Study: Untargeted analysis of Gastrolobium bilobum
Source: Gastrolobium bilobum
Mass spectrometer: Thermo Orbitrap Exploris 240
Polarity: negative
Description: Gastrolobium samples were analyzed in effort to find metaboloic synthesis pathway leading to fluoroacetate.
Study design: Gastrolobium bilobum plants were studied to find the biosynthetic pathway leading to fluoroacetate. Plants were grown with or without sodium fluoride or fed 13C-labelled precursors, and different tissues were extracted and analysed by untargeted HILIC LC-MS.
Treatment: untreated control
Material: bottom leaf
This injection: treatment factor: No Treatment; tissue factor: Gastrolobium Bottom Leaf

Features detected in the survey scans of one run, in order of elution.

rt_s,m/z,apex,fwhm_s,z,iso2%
16,143.108,2.0e5,1,-,-
16,200.129,2.0e5,1,-,-
16,304.013,1.9e5,1,-,-
16,291.200,1.8e5,1,-,-
16,351.087,1.8e5,1,-,-
16,239.129,1.6e5,1,-,-
16,311.114,1.5e5,1,-,-
16,143.035,1.3e5,1,-,-
16,361.114,1.2e5,1,-,-
16,273.134,1.1e5,1,-,-
16,271.059,9.7e4,1,-,-
16,271.119,8.4e4,1,-,-
16,283.155,7.6e4,1,-,-
16,111.009,5.6e4,2,-,-
16,281.103,5.5e4,1,-,-
16,267.087,5.0e4,2,-,-
16,438.177,4.0e5,1,-,-
16,237.994,2.3e5,1,-,-
16,165.019,2.3e5,1,-,-
16,213.113,2.0e5,1,-,-
16,117.019,1.9e5,1,-,-
16,229.108,1.7e5,1,-,-
16,287.186,1.6e5,1,-,-
16,328.026,1.5e5,1,-,-
16,261.134,1.4e5,1,-,-
16,241.071,1.4e5,1,-,-
16,99.009,1.3e5,1,-,-
16,213.077,1.3e5,2,-,-
16,221.082,1.2e5,1,-,-
16,297.098,1.2e5,1,-,-
16,563.286,7.5e4,1,-,-
16,211.025,6.7e4,1,-,-
16,231.160,6.5e4,1,-,-
16,72.993,6.1e4,1,-,-
16,295.119,5.7e4,1,-,-
16,196.062,5.7e5,1,-,-
16,137.024,5.7e5,1,-,-
16,374.109,5.4e5,1,-,-
16,251.980,5.1e5,1,-,-
16,169.014,4.8e5,1,-,-
16,211.134,4.1e5,1,-,-
16,115.076,2.8e5,0,-,-
16,199.098,2.4e5,1,-,-
16,291.105,2.4e5,1,-,-
16,221.045,2.4e5,0,-,-
16,259.155,1.6e5,1,-,-
16,283.082,1.6e5,1,-,-
16,229.072,1.3e5,1,-,-
16,115.004,1.0e5,1,-,-
16,364.010,9.5e4,1,-,-
16,231.087,6.6e4,1,-,-
16,283.119,6.5e4,1,-,-
16,285.098,5.7e4,1,-,-
16,369.122,3.0e5,1,-,-
16,269.131,2.7e5,1,-,-
16,338.157,2.6e5,1,-,-
16,320.099,1.2e5,1,-,-
16,321.167,1.2e5,1,-,-
16,323.115,1.1e5,1,-,-
16,217.072,5.6e4,2,-,-
16,294.047,3.8e5,1,-,-
16,199.061,9.1e4,2,-,-
16,207.051,8.4e4,1,-,-
16,194.089,5.2e4,1,-,-
16,219.015,4.6e5,1,-,-
16,399.133,3.8e5,1,-,-
16,279.011,3.4e5,1,-,-
16,277.123,2.8e5,1,-,-
16,205.035,2.6e5,0,-,-
16,369.025,2.5e5,1,-,-
16,243.009,2.5e5,1,-,-
16,188.895,1.3e5,1,-,-
16,251.041,1.2e5,1,-,-
16,373.001,6.7e4,1,-,-
16,152.035,6.5e4,1,-,-
17,93.008,4.3e5,4,-,-
17,136.863,3.7e5,1,-,-
17,185.866,3.3e5,2,-,-
17,432.188,2.4e5,1,1,-
17,245.895,2.3e5,1,-,-
17,239.904,1.9e5,1,-,-
17,155.874,1.9e5,1,-,-
17,240.902,1.9e5,1,-,-
17,287.002,1.6e5,1,-,-
17,391.115,1.5e5,1,-,-
17,313.100,1.4e5,1,-,-
17,157.872,1.3e5,1,-,-
17,199.007,9.0e4,1,-,-
17,208.986,8.8e4,1,-,-
17,159.887,8.5e4,1,-,-
17,181.062,8.3e4,1,-,-
17,161.885,7.4e4,1,-,-
17,138.860,6.9e4,1,-,-
17,356.011,6.2e4,1,-,-
17,243.899,4.9e5,1,-,-
17,212.885,3.7e5,1,-,-
17,224.909,2.6e5,2,-,-
17,195.906,1.7e5,1,-,-
17,261.078,1.4e5,1,-,-
17,188.933,1.4e5,4,-,-
17,240.036,9.3e4,1,-,-
17,366.857,8.4e4,3,-,-
17,435.188,7.9e4,1,-,-
17,170.884,7.8e4,1,-,-
17,165.023,7.2e4,5,-,-
17,305.099,7.2e4,1,-,-
17,396.188,6.6e4,1,-,-
17,191.855,5.9e5,1,-,-
17,168.887,2.2e5,1,-,-
17,141.868,1.9e5,2,-,-
17,339.021,1.4e5,1,-,-
17,207.077,1.3e5,1,-,-
17,189.932,1.3e5,3,-,-
17,291.047,1.1e5,1,-,-
17,256.086,8.9e4,1,-,-
17,213.917,7.7e4,1,-,-
17,210.867,7.2e4,1,-,-
17,377.070,2.6e5,1,-,-
17,197.890,2.1e5,2,-,-
17,258.916,1.5e5,8,-,-
17,213.883,1.1e5,1,-,-
17,299.054,9.0e4,1,-,-
17,559.312,8.4e4,2,1,-
17,277.052,6.5e4,1,-,-
17,158.847,6.3e4,2,-,-
17,292.896,5.8e4,1,-,-
17,170.871,5.3e4,6,-,-
17,82.954,6.0e5,1,-,-
17,164.836,3.0e5,2,-,-
17,84.951,1.9e5,1,-,-
17,394.126,1.8e5,1,-,-
17,167.932,1.6e5,1,-,-
17,143.865,1.3e5,2,-,-
17,169.929,9.6e4,1,-,-
17,386.841,9.4e4,3,-,-
17,233.078,8.7e4,1,-,-
17,265.877,7.7e4,1,-,-
17,349.867,6.6e4,4,-,-
17,576.302,6.5e4,1,-,-
17,159.879,5.9e4,2,-,-
17,358.078,5.8e4,1,-,-
17,145.950,5.8e4,1,-,-
17,194.924,5.6e4,2,-,-
17,216.088,2.3e5,1,-,-
17,339.838,1.4e5,2,-,-
17,320.023,7.3e4,1,-,-
17,257.027,6.3e4,1,-,-
17,329.124,6.3e4,1,-,-
17,346.114,5.9e4,2,-,-
17,203.056,5.1e4,2,-,-
17,235.057,1.6e5,1,-,-
17,336.859,7.6e4,2,-,-
17,182.897,5.0e4,5,-,-
18,136.910,5.2e4,3,-,-
18,180.900,1.3e5,8,-,-
18,129.976,8.7e4,1,-,-
18,71.014,1.8e5,2,-,-
18,197.963,1.5e5,2,-,-
18,199.981,1.3e5,1,-,-
18,247.960,5.5e4,2,-,-
18,255.822,2.1e5,5,-,-
18,299.919,1.0e5,6,-,-
18,175.981,8.1e4,3,-,-
18,237.077,7.5e4,1,-,-
18,174.926,5.6e4,1,-,-
18,340.125,5.3e4,1,-,-
18,177.903,6.3e4,5,-,-
18,116.929,2.3e5,5,-,-
18,116.007,7.9e4,1,-,-
18,161.914,5.6e4,2,-,-
19,394.056,2.1e5,1,-,-
19,129.936,1.7e5,2,-,-
19,171.947,7.6e4,4,-,-
19,115.921,7.4e4,1,-,-
19,223.909,5.0e4,3,-,-
19,173.926,3.8e5,8,-,-
19,145.924,2.0e5,3,-,-
19,134.895,1.6e5,3,-,-
19,213.879,1.1e5,3,-,-
19,340.101,9.1e4,1,-,-
19,226.108,7.8e4,1,-,-
19,331.061,5.2e4,1,-,-
19,289.104,6.0e5,1,1,-
19,262.085,1.2e5,1,-,-
19,272.114,9.2e4,1,-,-
19,287.023,9.0e4,2,-,-
19,452.214,1.1e5,2,-,-
19,115.921,1.0e5,1,-,-
19,118.924,7.5e4,3,-,-
19,136.892,6.3e4,3,-,-
19,142.929,8.6e4,3,-,-
19,98.939,7.7e4,4,-,-
19,201.077,6.3e4,3,-,-
19,219.051,3.4e5,1,1,-
19,184.061,1.3e5,4,-,-
19,207.051,8.4e4,1,-,-
19,99.926,8.4e4,2,-,-
19,390.870,7.1e4,5,-,-
19,249.942,5.3e4,6,-,-
19,285.908,5.0e4,4,-,-
